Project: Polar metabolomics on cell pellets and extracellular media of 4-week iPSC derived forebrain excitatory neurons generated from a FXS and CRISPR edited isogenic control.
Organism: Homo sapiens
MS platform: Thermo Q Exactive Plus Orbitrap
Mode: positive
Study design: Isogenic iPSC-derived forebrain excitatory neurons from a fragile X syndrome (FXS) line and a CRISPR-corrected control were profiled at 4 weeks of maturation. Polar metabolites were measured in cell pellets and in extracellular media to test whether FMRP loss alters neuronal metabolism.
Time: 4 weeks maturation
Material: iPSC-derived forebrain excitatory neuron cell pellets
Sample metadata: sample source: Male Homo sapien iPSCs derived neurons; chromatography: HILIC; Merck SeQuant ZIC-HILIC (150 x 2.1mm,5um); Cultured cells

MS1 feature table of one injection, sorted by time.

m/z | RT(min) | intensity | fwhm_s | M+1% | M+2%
118.087 | 12.43 | 7.5e5 | 32 | 7 | -
365.105 | 12.43 | 2.3e5 | 49 | - | -
665.130 | 12.43 | 2.2e5 | 7 | 33 | -
388.023 | 12.43 | 2.0e5 | 16 | - | -
385.073 | 12.43 | 1.8e5 | 13 | - | -
407.055 | 12.43 | 1.4e5 | 13 | - | -
555.147 | 12.43 | 1.3e5 | 7 | - | -
194.045 | 12.43 | 1.2e5 | 12 | - | -
258.061 | 12.43 | 1.1e5 | 10 | - | -
442.023 | 12.43 | 7.5e4 | 10 | - | -
464.004 | 12.43 | 7.4e4 | 13 | - | -
228.171 | 12.43 | 6.3e4 | 10 | - | -
388.181 | 12.43 | 5.8e4 | 29 | - | -
213.094 | 12.43 | 5.8e4 | 42 | - | -
169.097 | 12.43 | 5.5e4 | 6 | - | -
257.153 | 12.43 | 5.4e4 | 19 | - | -
195.088 | 12.43 | 5.3e4 | 49 | - | -
383.217 | 12.43 | 5.1e4 | 9 | - | -
148.061 | 12.43 | 4.9e4 | 13 | - | -
135.117 | 12.43 | 4.8e4 | 33 | - | -
290.269 | 12.43 | 4.6e4 | 45 | - | -
182.081 | 12.43 | 4.3e4 | 10 | - | -
366.041 | 12.46 | 7.0e5 | 14 | 13 | -
304.066 | 12.46 | 5.7e5 | 10 | 19 | -
360.033 | 12.46 | 4.6e5 | 9 | 13 | -
70.066 | 12.46 | 4.0e5 | 41 | - | -
276.071 | 12.46 | 1.7e5 | 10 | - | -
687.110 | 12.46 | 1.5e5 | 9 | - | -
286.056 | 12.46 | 1.5e5 | 13 | - | -
468.183 | 12.46 | 1.1e5 | 6 | - | -
212.055 | 12.46 | 1.0e5 | 10 | - | -
401.050 | 12.46 | 7.8e4 | 12 | - | -
147.076 | 12.46 | 6.8e4 | 41 | - | -
281.164 | 12.46 | 6.5e4 | 35 | - | -
123.092 | 12.46 | 5.7e4 | 193 | - | -
185.165 | 12.46 | 4.6e4 | 16 | - | -
206.104 | 12.46 | 4.5e4 | 35 | - | -
173.129 | 12.48 | 1.1e5 | 16 | - | -
212.085 | 12.48 | 6.3e4 | 29 | - | -
709.090 | 12.48 | 5.6e4 | 6 | - | -
429.278 | 12.48 | 5.3e4 | 57 | - | -
365.207 | 12.48 | 4.6e4 | 17 | - | -
160.116 | 12.48 | 4.1e4 | 20 | - | -
191.103 | 12.50 | 3.2e5 | 17 | - | -
368.221 | 12.50 | 3.2e5 | 16 | 25 | -
106.053 | 12.50 | 5.2e4 | 144 | - | -
398.265 | 12.50 | 4.5e4 | 26 | - | -
170.093 | 12.50 | 4.3e4 | 45 | - | -
212.106 | 12.53 | 6.8e4 | 45 | - | -
490.151 | 12.53 | 6.1e4 | 10 | - | -
280.169 | 12.53 | 6.1e4 | 41 | - | -
286.310 | 12.53 | 4.8e4 | 42 | - | -
191.179 | 12.53 | 4.2e4 | 10 | - | -
71.069 | 12.53 | 4.2e4 | 31 | - | -
188.176 | 12.53 | 4.2e4 | 26 | - | -
136.107 | 12.55 | 4.8e5 | 17 | - | -
129.102 | 12.55 | 4.6e5 | 29 | - | -
358.200 | 12.55 | 4.1e5 | 13 | - | -
89.098 | 12.55 | 2.2e5 | 16 | - | -
251.135 | 12.55 | 1.2e5 | 15 | - | -
271.143 | 12.55 | 1.1e5 | 13 | - | -
148.110 | 12.55 | 6.3e4 | 16 | - | -
267.113 | 12.55 | 4.4e4 | 16 | - | -
250.051 | 12.58 | 3.2e5 | 20 | - | -
169.095 | 12.58 | 1.8e5 | 16 | - | -
260.072 | 12.58 | 1.2e5 | 17 | - | -
289.054 | 12.58 | 6.3e4 | 19 | - | -
206.190 | 12.58 | 5.4e4 | 48 | - | -
381.079 | 12.58 | 5.2e4 | 12 | - | -
132.150 | 12.58 | 4.4e4 | 13 | - | -
83.050 | 12.58 | 4.3e4 | 29 | - | -
214.253 | 12.58 | 3.6e4 | 9 | - | -
191.077 | 12.60 | 4.3e5 | 17 | - | -
209.075 | 12.60 | 1.3e5 | 23 | - | -
210.109 | 12.60 | 9.6e4 | 19 | - | -
311.035 | 12.60 | 7.9e4 | 16 | - | -
267.059 | 12.60 | 6.2e4 | 17 | - | -
601.286 | 12.60 | 5.8e4 | 28 | - | -
111.044 | 12.60 | 4.3e4 | 10 | - | -
226.086 | 12.60 | 3.8e4 | 16 | - | -
144.077 | 12.60 | 3.8e4 | 38 | - | -
200.237 | 12.60 | 3.6e4 | 20 | - | -
244.098 | 12.62 | 2.1e5 | 112 | - | -
289.041 | 12.62 | 6.7e4 | 17 | - | -
311.023 | 12.62 | 5.6e4 | 12 | - | -
153.077 | 12.62 | 5.2e4 | 172 | - | -
97.065 | 12.62 | 4.9e4 | 23 | - | -
235.180 | 12.62 | 4.8e4 | 10 | - | -
241.180 | 12.62 | 3.9e4 | 25 | - | -
231.069 | 12.65 | 1.3e5 | 19 | - | -
249.067 | 12.65 | 9.7e4 | 17 | - | -
159.100 | 12.65 | 5.2e4 | 22 | - | -
107.086 | 12.65 | 3.9e4 | 12 | - | -
168.102 | 12.67 | 5.3e4 | 36 | - | -
228.171 | 12.67 | 4.8e4 | 42 | - | -
235.080 | 12.67 | 3.4e4 | 9 | - | -
266.079 | 12.70 | 6.1e4 | 26 | - | -
230.175 | 12.70 | 3.8e4 | 23 | - | -
112.040 | 12.70 | 3.7e4 | 12 | - | -
262.907 | 12.72 | 1.0e5 | 31 | - | -
171.077 | 12.72 | 5.1e4 | 39 | - | -
300.892 | 12.72 | 4.3e4 | 16 | - | -
136.112 | 12.72 | 4.3e4 | 25 | - | -
183.975 | 12.75 | 1.3e5 | 102 | - | -
583.276 | 12.75 | 5.3e4 | 15 | - | -
164.093 | 12.75 | 4.1e4 | 15 | - | -
226.180 | 12.75 | 3.7e4 | 9 | - | -
133.101 | 12.77 | 5.5e4 | 135 | - | -
167.107 | 12.77 | 5.2e4 | 46 | - | -
105.034 | 12.77 | 4.2e4 | 22 | - | -
113.104 | 12.77 | 3.2e4 | 12 | - | -
340.884 | 12.79 | 4.6e4 | 9 | - | -
209.154 | 12.79 | 4.6e4 | 15 | - | -
150.103 | 12.79 | 3.6e4 | 22 | - | -
232.170 | 12.79 | 3.5e4 | 10 | - | -
220.925 | 12.82 | 2.2e5 | 141 | - | -
242.999 | 12.82 | 8.0e4 | 154 | - | -
309.227 | 12.82 | 5.2e4 | 43 | - | -
149.096 | 12.82 | 5.0e4 | 12 | - | -
203.184 | 12.82 | 4.9e4 | 16 | - | -
203.956 | 12.82 | 4.8e4 | 23 | - | -
174.149 | 12.82 | 4.2e4 | 9 | - | -
164.930 | 12.84 | 3.7e5 | 233 | - | -
158.922 | 12.84 | 5.6e4 | 33 | - | -
115.076 | 12.84 | 3.8e4 | 16 | - | -
303.921 | 12.87 | 4.9e4 | 16 | - | -
167.154 | 12.87 | 4.3e4 | 99 | - | -
140.021 | 12.87 | 3.6e4 | 6 | - | -
239.932 | 12.89 | 6.5e4 | 147 | - | -
88.079 | 12.89 | 4.7e4 | 12 | - | -
114.105 | 12.89 | 4.7e4 | 32 | - | -
301.932 | 12.89 | 4.2e4 | 20 | - | -
213.149 | 12.89 | 4.0e4 | 16 | - | -
197.129 | 12.92 | 5.7e4 | 35 | - | -
128.144 | 12.92 | 4.9e4 | 19 | - | -
297.242 | 12.92 | 4.0e4 | 9 | - | -
158.986 | 12.92 | 3.8e4 | 10 | - | -
212.165 | 12.94 | 4.9e4 | 51 | - | -
159.077 | 12.94 | 4.5e4 | 25 | - | -
194.154 | 12.94 | 3.9e4 | 22 | - | -
126.103 | 12.94 | 3.9e4 | 41 | - | -
142.098 | 12.94 | 3.8e4 | 15 | - | -
168.077 | 12.96 | 6.7e4 | 81 | - | -
373.322 | 12.96 | 4.0e4 | 12 | - | -
200.165 | 12.96 | 3.8e4 | 26 | - | -
116.082 | 12.96 | 3.0e4 | 10 | - | -
209.154 | 12.99 | 3.9e4 | 9 | - | -
235.180 | 12.99 | 3.8e4 | 22 | - | -
118.087 | 13.01 | 6.7e5 | 13 | - | -
182.136 | 13.01 | 6.5e4 | 25 | - | -
135.115 | 13.01 | 4.8e4 | 25 | - | -
170.093 | 13.01 | 4.5e4 | 9 | - | -
258.243 | 13.01 | 3.9e4 | 10 | - | -
219.109 | 13.04 | 2.2e5 | 20 | - | -
179.090 | 13.04 | 7.1e4 | 13 | - | -
168.113 | 13.04 | 5.7e4 | 13 | - | -
340.268 | 13.04 | 5.0e4 | 9 | - | -
224.165 | 13.04 | 3.7e4 | 13 | - | -
184.108 | 13.04 | 3.0e4 | 13 | - | -
197.101 | 13.06 | 6.1e5 | 22 | 7 | -
176.116 | 13.06 | 5.2e5 | 25 | 9 | -
180.136 | 13.06 | 2.5e5 | 22 | - | -
212.128 | 13.06 | 4.7e4 | 9 | - | -
340.884 | 13.06 | 4.0e4 | 15 | - | -
190.144 | 13.06 | 3.5e4 | 15 | - | -
163.087 | 13.06 | 3.5e4 | 17 | - | -
158.093 | 13.09 | 3.4e5 | 28 | - | -
130.098 | 13.09 | 3.1e5 | 35 | - | -
219.083 | 13.09 | 2.7e5 | 17 | - | -
386.207 | 13.09 | 2.7e5 | 19 | 20 | -
396.227 | 13.09 | 1.3e5 | 25 | - | -
238.115 | 13.09 | 1.0e5 | 20 | - | -
317.060 | 13.09 | 8.7e4 | 19 | - | -
237.081 | 13.09 | 7.6e4 | 20 | - | -
213.075 | 13.09 | 5.9e4 | 19 | - | -
183.113 | 13.09 | 5.0e4 | 9 | - | -
259.075 | 13.09 | 4.3e4 | 13 | - | -
99.067 | 13.09 | 3.9e4 | 41 | - | -
220.170 | 13.09 | 3.8e4 | 10 | - | -
203.121 | 13.11 | 9.3e4 | 20 | - | -
157.109 | 13.11 | 7.0e4 | 25 | - | -
313.176 | 13.11 | 5.2e4 | 207 | - | -
117.091 | 13.11 | 4.9e4 | 70 | - | -
225.103 | 13.11 | 4.3e4 | 15 | - | -
164.113 | 13.11 | 3.9e4 | 15 | - | -
317.047 | 13.11 | 3.4e4 | 12 | - | -
175.109 | 13.13 | 1.0e5 | 29 | - | -
175.131 | 13.13 | 5.3e4 | 35 | - | -
79.042 | 13.13 | 4.7e4 | 116 | - | -
358.233 | 13.13 | 4.4e4 | 15 | - | -
211.108 | 13.13 | 4.2e4 | 51 | - | -
708.511 | 13.13 | 3.2e4 | 22 | - | -
167.118 | 13.16 | 4.9e4 | 116 | - | -
96.056 | 13.16 | 4.2e4 | 12 | - | -
170.081 | 13.16 | 3.5e4 | 29 | - | -
388.181 | 13.16 | 3.4e4 | 12 | - | -
230.125 | 13.16 | 3.3e4 | 10 | - | -
204.923 | 13.18 | 5.4e4 | 134 | - | -
159.100 | 13.21 | 4.8e4 | 140 | - | -
195.113 | 13.21 | 4.8e4 | 20 | - | -
223.154 | 13.21 | 4.5e4 | 32 | - | -
230.175 | 13.21 | 4.1e4 | 70 | - | -
302.966 | 13.21 | 3.8e4 | 29 | - | -
454.869 | 13.21 | 3.7e4 | 44 | - | -
214.253 | 13.21 | 3.3e4 | 23 | - | -
174.149 | 13.23 | 4.2e4 | 32 | - | -
205.004 | 13.23 | 3.8e4 | 28 | - | -
226.180 | 13.25 | 4.5e4 | 55 | - | -
117.139 | 13.25 | 4.3e4 | 17 | - | -
258.243 | 13.25 | 3.8e4 | 28 | - | -
183.102 | 13.25 | 3.4e4 | 26 | - | -
71.069 | 13.25 | 3.3e4 | 10 | - | -
200.128 | 13.28 | 4.8e4 | 51 | - | -
132.089 | 13.28 | 3.7e4 | 9 | - | -
126.078 | 13.28 | 3.6e4 | 20 | - | -
83.050 | 13.28 | 3.6e4 | 12 | - | -
123.117 | 13.28 | 3.1e4 | 9 | - | -
216.123 | 13.30 | 5.0e4 | 23 | - | -
142.142 | 13.30 | 3.4e4 | 13 | - | -
202.144 | 13.30 | 3.1e4 | 9 | - | -
168.069 | 13.33 | 4.2e4 | 13 | - | -
165.112 | 13.33 | 3.9e4 | 15 | - | -
168.113 | 13.33 | 3.3e4 | 6 | - | -
172.147 | 13.35 | 4.8e4 | 9 | - | -
173.092 | 13.35 | 4.5e4 | 80 | - | -
126.103 | 13.35 | 4.2e4 | 16 | - | -
280.169 | 13.35 | 4.2e4 | 39 | - | -
159.077 | 13.35 | 3.4e4 | 12 | - | -
74.095 | 13.38 | 6.0e4 | 35 | - | -
128.144 | 13.38 | 5.1e4 | 20 | - | -
224.165 | 13.38 | 3.0e4 | 16 | - | -
195.088 | 13.40 | 4.9e4 | 26 | - | -
286.310 | 13.40 | 4.6e4 | 36 | - | -
195.138 | 13.40 | 4.5e4 | 61 | - | -
297.242 | 13.40 | 4.5e4 | 74 | - | -
217.191 | 13.40 | 4.4e4 | 19 | - | -
311.269 | 13.40 | 4.3e4 | 16 | - | -
252.163 | 13.42 | 5.3e4 | 9 | - | -
244.033 | 13.42 | 4.8e4 | 31 | - | -
301.932 | 13.42 | 4.6e4 | 20 | - | -
206.103 | 13.42 | 4.3e4 | 20 | - | -
340.884 | 13.42 | 3.9e4 | 9 | - | -
132.150 | 13.42 | 3.5e4 | 15 | - | -
351.937 | 13.42 | 3.2e4 | 7 | - | -
373.322 | 13.42 | 3.0e4 | 9 | - | -
212.085 | 13.45 | 4.6e4 | 13 | - | -
193.122 | 13.45 | 3.7e4 | 20 | - | -
213.094 | 13.45 | 3.2e4 | 36 | - | -
144.077 | 13.47 | 4.1e4 | 39 | - | -
143.118 | 13.47 | 3.8e4 | 47 | - | -
189.135 | 13.50 | 7.8e4 | 22 | - | -
173.117 | 13.50 | 5.4e4 | 17 | - | -
186.124 | 13.50 | 4.4e4 | 17 | - | -
181.122 | 13.50 | 4.1e4 | 13 | - | -
303.921 | 13.50 | 3.8e4 | 51 | - | -
281.164 | 13.52 | 4.3e4 | 13 | - | -
123.007 | 13.52 | 3.7e4 | 15 | - | -
117.139 | 13.52 | 3.5e4 | 15 | - | -
199.015 | 13.52 | 3.3e4 | 15 | - | -
105.070 | 13.52 | 3.0e4 | 10 | - | -
223.154 | 13.55 | 4.5e4 | 10 | - | -
200.237 | 13.55 | 3.8e4 | 38 | - | -
140.021 | 13.57 | 4.1e4 | 58 | - | -
222.149 | 13.57 | 3.7e4 | 16 | - | -
242.907 | 13.59 | 7.9e4 | 148 | - | -
168.069 | 13.59 | 5.5e4 | 29 | - | -
75.064 | 13.59 | 3.9e4 | 7 | - | -
170.081 | 13.59 | 3.3e4 | 9 | - | -
147.077 | 13.59 | 3.3e4 | 16 | - | -
184.170 | 13.59 | 2.9e4 | 10 | - | -
158.922 | 13.62 | 7.9e4 | 57 | - | -
195.975 | 13.62 | 5.9e4 | 186 | - | -
234.149 | 13.62 | 4.1e4 | 20 | - | -
119.040 | 13.62 | 3.2e4 | 16 | - | -
311.269 | 13.64 | 5.2e4 | 9 | - | -
174.149 | 13.64 | 4.2e4 | 13 | - | -
203.184 | 13.64 | 3.9e4 | 29 | - | -
179.118 | 13.64 | 3.7e4 | 19 | - | -
200.201 | 13.64 | 3.4e4 | 28 | - | -
180.904 | 13.67 | 9.3e4 | 166 | - | -
133.076 | 13.67 | 4.1e4 | 32 | - | -
186.149 | 13.67 | 4.1e4 | 38 | - | -
223.955 | 13.69 | 1.5e5 | 192 | - | -
238.898 | 13.69 | 3.1e4 | 16 | - | -
110.097 | 13.69 | 2.9e4 | 12 | - | -
96.958 | 13.72 | 4.4e4 | 55 | - | -
145.986 | 13.72 | 3.2e4 | 10 | - | -
183.102 | 13.72 | 3.2e4 | 9 | - | -
182.118 | 13.74 | 5.2e4 | 148 | - | -
373.322 | 13.74 | 3.9e4 | 17 | - | -
274.994 | 13.74 | 3.3e4 | 6 | - | -
84.064 | 13.76 | 4.6e4 | 74 | - | -
160.901 | 13.76 | 4.3e4 | 22 | - | -
206.104 | 13.76 | 2.6e4 | 12 | - | -
429.279 | 13.79 | 4.8e4 | 32 | - | -
168.113 | 13.79 | 4.5e4 | 49 | - | -
398.265 | 13.79 | 3.8e4 | 19 | - | -
115.051 | 13.79 | 3.7e4 | 19 | - | -
228.123 | 13.79 | 3.4e4 | 34 | - | -
235.080 | 13.79 | 3.2e4 | 10 | - | -
141.091 | 13.79 | 3.0e4 | 17 | - | -
290.269 | 13.81 | 4.7e4 | 71 | - | -
212.085 | 13.81 | 4.0e4 | 20 | - | -
187.144 | 13.81 | 3.9e4 | 36 | - | -
124.004 | 13.81 | 3.5e4 | 17 | - | -
126.103 | 13.81 | 3.4e4 | 19 | - | -
159.158 | 13.81 | 3.4e4 | 20 | - | -
199.015 | 13.81 | 3.1e4 | 7 | - | -
192.175 | 13.81 | 3.1e4 | 10 | - | -
254.175 | 13.84 | 5.7e4 | 173 | - | -
191.180 | 13.84 | 5.2e4 | 93 | - | -
209.165 | 13.84 | 3.8e4 | 32 | - | -
136.112 | 13.84 | 3.6e4 | 32 | - | -
196.126 | 13.84 | 3.3e4 | 12 | - | -
244.033 | 13.84 | 3.2e4 | 17 | - | -
124.041 | 13.86 | 2.1e5 | 378 | - | -
244.903 | 13.86 | 6.3e4 | 221 | - | -
235.181 | 13.86 | 4.7e4 | 36 | - | -
185.165 | 13.86 | 4.0e4 | 22 | - | -
142.098 | 13.86 | 3.2e4 | 17 | - | -
168.066 | 13.89 | 4.2e4 | 44 | - | -
301.932 | 13.89 | 3.9e4 | 25 | - | -
245.101 | 13.89 | 3.0e4 | 10 | - | -
204.123 | 13.89 | 3.0e4 | 15 | - | -
222.921 | 13.91 | 1.1e5 | 163 | - | -
83.050 | 13.91 | 4.6e4 | 32 | - | -
223.154 | 13.91 | 4.5e4 | 121 | - | -
121.102 | 13.91 | 4.3e4 | 10 | - | -
127.062 | 13.91 | 3.6e4 | 15 | - | -
178.098 | 13.91 | 3.4e4 | 17 | - | -
178.059 | 13.96 | 7.2e4 | 82 | - | -
145.109 | 13.98 | 4.7e4 | 19 | - | -
96.064 | 13.98 | 3.7e4 | 10 | - | -
185.118 | 13.98 | 3.5e4 | 13 | - | -
133.076 | 14.01 | 4.7e4 | 70 | - | -
365.207 | 14.01 | 3.6e4 | 9 | - | -
159.077 | 14.01 | 3.5e4 | 39 | - | -
200.165 | 14.03 | 4.4e4 | 19 | - | -
285.200 | 14.03 | 3.4e4 | 10 | - | -
180.138 | 14.03 | 3.1e4 | 16 | - | -
126.103 | 14.06 | 4.9e4 | 9 | - | -
157.989 | 14.06 | 4.4e4 | 96 | - | -
132.150 | 14.06 | 4.2e4 | 28 | - | -
127.123 | 14.06 | 3.8e4 | 31 | - | -
195.113 | 14.06 | 3.3e4 | 22 | - | -
184.920 | 14.06 | 3.2e4 | 7 | - | -
145.170 | 14.06 | 3.0e4 | 17 | - | -
454.870 | 14.08 | 4.4e4 | 45 | - | -
213.094 | 14.08 | 3.6e4 | 17 | - | -
234.149 | 14.08 | 3.5e4 | 22 | - | -
113.104 | 14.08 | 2.9e4 | 10 | - | -
238.180 | 14.10 | 5.8e4 | 79 | - | -
429.279 | 14.10 | 4.0e4 | 19 | - | -
117.091 | 14.10 | 3.8e4 | 13 | - | -
198.128 | 14.10 | 3.4e4 | 12 | - | -
110.097 | 14.10 | 3.3e4 | 23 | - | -
225.196 | 14.10 | 3.3e4 | 17 | - | -
126.078 | 14.10 | 3.0e4 | 9 | - | -
196.126 | 14.13 | 3.9e4 | 60 | - | -
145.934 | 14.18 | 5.9e4 | 199 | - | -
266.080 | 14.18 | 5.1e4 | 20 | - | -
121.076 | 14.18 | 3.8e4 | 23 | - | -
160.965 | 14.18 | 3.6e4 | 10 | - | -
164.921 | 14.18 | 3.6e4 | 70 | - | -
281.164 | 14.18 | 3.4e4 | 7 | - | -
173.137 | 14.18 | 3.1e4 | 9 | - | -
178.098 | 14.18 | 2.9e4 | 7 | - | -
122.060 | 14.20 | 5.6e4 | 26 | - | -
209.190 | 14.20 | 4.1e4 | 79 | - | -
170.093 | 14.20 | 3.7e4 | 19 | - | -
197.092 | 14.20 | 3.6e4 | 22 | - | -
74.095 | 14.23 | 7.0e4 | 44 | - | -
212.085 | 14.23 | 3.9e4 | 17 | - | -
115.051 | 14.23 | 3.9e4 | 29 | - | -
150.103 | 14.23 | 3.7e4 | 35 | - | -
212.128 | 14.23 | 3.5e4 | 32 | - | -
168.066 | 14.23 | 3.5e4 | 12 | - | -
146.165 | 14.23 | 3.0e4 | 13 | - | -
136.112 | 14.25 | 4.4e4 | 54 | - | -
193.123 | 14.25 | 4.0e4 | 44 | - | -
252.159 | 14.25 | 3.2e4 | 12 | - | -
250.892 | 14.27 | 4.5e4 | 22 | - | -
226.180 | 14.27 | 4.0e4 | 13 | - | -
311.269 | 14.27 | 4.0e4 | 28 | - | -
258.243 | 14.27 | 3.9e4 | 12 | - | -
174.149 | 14.27 | 3.8e4 | 23 | - | -
202.144 | 14.27 | 3.1e4 | 12 | - | -
260.072 | 14.30 | 8.0e4 | 112 | - | -
179.093 | 14.30 | 5.5e4 | 65 | - | -
139.098 | 14.30 | 3.8e4 | 26 | - | -
142.061 | 14.30 | 3.5e4 | 10 | - | -
206.191 | 14.30 | 3.3e4 | 7 | - | -
74.099 | 14.32 | 8.4e4 | 32 | - | -
150.027 | 14.32 | 5.1e4 | 185 | - | -
195.088 | 14.32 | 4.4e4 | 25 | - | -
141.091 | 14.32 | 3.9e4 | 36 | - | -
206.104 | 14.32 | 3.7e4 | 23 | - | -
96.056 | 14.35 | 5.2e4 | 83 | - | -
240.143 | 14.35 | 4.7e4 | 63 | - | -
172.146 | 14.35 | 4.2e4 | 64 | - | -
